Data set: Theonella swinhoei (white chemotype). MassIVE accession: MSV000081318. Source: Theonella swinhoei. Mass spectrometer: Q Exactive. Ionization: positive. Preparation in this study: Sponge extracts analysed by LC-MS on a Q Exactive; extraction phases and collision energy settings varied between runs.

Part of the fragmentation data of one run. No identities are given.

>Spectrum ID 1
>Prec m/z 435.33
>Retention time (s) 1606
# m/e,RelativeIntensity (%)
95.0860,2
98.9848,3
103.0758,3
107.0302,4
107.0857,1
116.0351,1
119.0858,10
120.0892,5
125.0001,7
129.0422,4
133.0860,5
135.0805,4
136.0839,3
149.0233,4
151.0561,3
169.0260,4
177.1124,1
199.1692,19
227.2004,100
228.2038,18
229.2061,2
357.2607,17

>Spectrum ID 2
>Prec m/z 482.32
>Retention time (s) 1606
# m/e,RelativeIntensity (%)
104.1074,5
113.0599,1
115.0758,1
117.0913,3
125.0000,1
133.0859,23
141.1635,1
177.1120,4
184.0732,10
185.1897,1
199.1691,100
200.1724,15
201.1752,1
227.2003,98
228.2037,24
229.2044,2
257.9581,2
283.9746,1
323.0866,2
401.2868,11
402.2910,3
425.1383,8

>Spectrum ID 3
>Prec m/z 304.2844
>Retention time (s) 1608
# m/e,RelativeIntensity (%)
56.0503,27
57.0707,46
58.0660,31
60.0452,5
69.0707,18
71.0863,52
74.0607,55
83.0499,5
85.1018,24
86.0606,11
88.0763,13
96.0812,5
101.0602,17
111.0444,65
111.0802,5
111.1172,28
113.0600,29
118.0866,15
122.0814,100
123.0851,5
129.0549,20
129.0912,22
157.0860,76
158.0893,7
227.2003,6
256.2634,51
257.2664,10
304.2842,84

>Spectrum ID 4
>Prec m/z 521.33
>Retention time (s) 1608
# m/e,RelativeIntensity (%)
109.1015,1
117.0913,4
124.9999,55
126.0035,1
133.0860,18
134.0892,1
141.1638,2
169.0260,40
170.0297,2
175.1328,1
177.1120,7
185.1900,2
187.0367,2
213.0521,9
214.0555,1
227.2003,100
229.2160,2
231.0626,4
244.2633,1
257.0781,8
275.0887,4
299.0613,4
301.1041,4
319.1146,3
345.1296,1
363.1407,6
503.2975,9
504.2993,3

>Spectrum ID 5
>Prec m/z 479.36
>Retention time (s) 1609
# m/e,RelativeIntensity (%)
103.0758,3
109.1013,1
125.0000,2
133.0859,4
169.0263,1
199.1691,100
227.2003,78
228.2037,13
299.0613,1
323.0868,2
401.2869,11

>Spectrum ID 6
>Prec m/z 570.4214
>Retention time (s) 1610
# m/e,RelativeIntensity (%)
57.0707,4
59.0500,3
67.0550,1
71.0863,4
73.0655,1
81.0705,2
83.0862,1
85.1018,4
87.0447,3
89.0603,24
95.0862,2
103.0759,2
109.1015,1
113.0602,2
133.0861,6
199.1696,3
227.2005,100
228.2039,24
229.2063,2
489.3391,2
513.1906,2

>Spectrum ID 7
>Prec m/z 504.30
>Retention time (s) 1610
# m/e,RelativeIntensity (%)
115.0756,2
117.0913,5
125.0000,100
126.0033,2
133.0860,19
134.0894,1
141.1637,2
157.1217,1
169.0260,42
170.0291,2
177.1121,5
187.0368,2
213.0521,8
227.2005,1
231.0623,4
257.0777,5
275.0880,2
301.1042,2
319.1165,2
363.1426,2

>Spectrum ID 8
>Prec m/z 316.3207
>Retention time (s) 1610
# m/e,RelativeIntensity (%)
55.0551,1
57.0707,10
69.0706,2
70.0659,5
71.0863,9
74.0606,1
81.0705,2
83.0861,1
85.1018,5
88.0763,19
89.0795,1
95.0860,2
97.1016,1
100.0759,1
102.0917,1
106.0867,43
107.0908,2
109.1013,1
121.1014,1
134.0813,1
225.0425,2
227.2005,1
256.2629,1
296.2949,1
298.3099,4
299.3130,1
314.3057,1
316.3207,100

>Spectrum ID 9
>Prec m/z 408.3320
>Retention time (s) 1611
# m/e,RelativeIntensity (%)
57.0707,3
59.0500,2
71.0863,2
89.0603,2
95.0860,1
103.0758,3
109.1013,1
149.0233,8
199.1692,19
227.2004,100
228.2038,16
229.2077,1

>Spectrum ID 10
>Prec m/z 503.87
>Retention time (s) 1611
# m/e,RelativeIntensity (%)
117.0911,6
119.0851,2
124.9999,100
133.0860,22
169.0260,49
177.1124,7
213.0521,8
257.0776,3
275.0889,2
287.9550,2
301.1052,2
363.1380,2
374.1581,2
398.0445,2

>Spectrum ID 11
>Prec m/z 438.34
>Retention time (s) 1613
# m/e,RelativeIntensity (%)
95.0860,1
97.1017,1
99.1173,2
107.0302,1
113.0600,2
117.0911,2
124.9999,3
133.0860,38
141.1639,3
149.0235,2
169.0261,2
177.1122,8
185.1908,2
187.9167,1
195.1224,2
199.1693,23
200.1728,4
227.2005,100
228.2038,22
229.2114,2
239.1481,1
283.1734,2
357.2611,9
358.2644,3
380.1160,1
381.1120,6

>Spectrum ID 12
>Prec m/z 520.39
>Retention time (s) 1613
# m/e,RelativeIntensity (%)
117.0913,6
125.0000,100
126.0034,2
133.0860,32
134.0894,2
141.1638,3
149.0450,2
167.0553,2
169.0260,77
170.0294,3
177.1120,14
185.1900,4
187.0366,4
213.0521,21
227.2002,2
229.2163,5
231.0628,8
244.2633,3
257.0781,16
275.0887,7
299.0615,10
300.0618,3
301.1051,8
319.1146,6
344.9764,3
363.1409,12
503.2976,19
504.3007,6
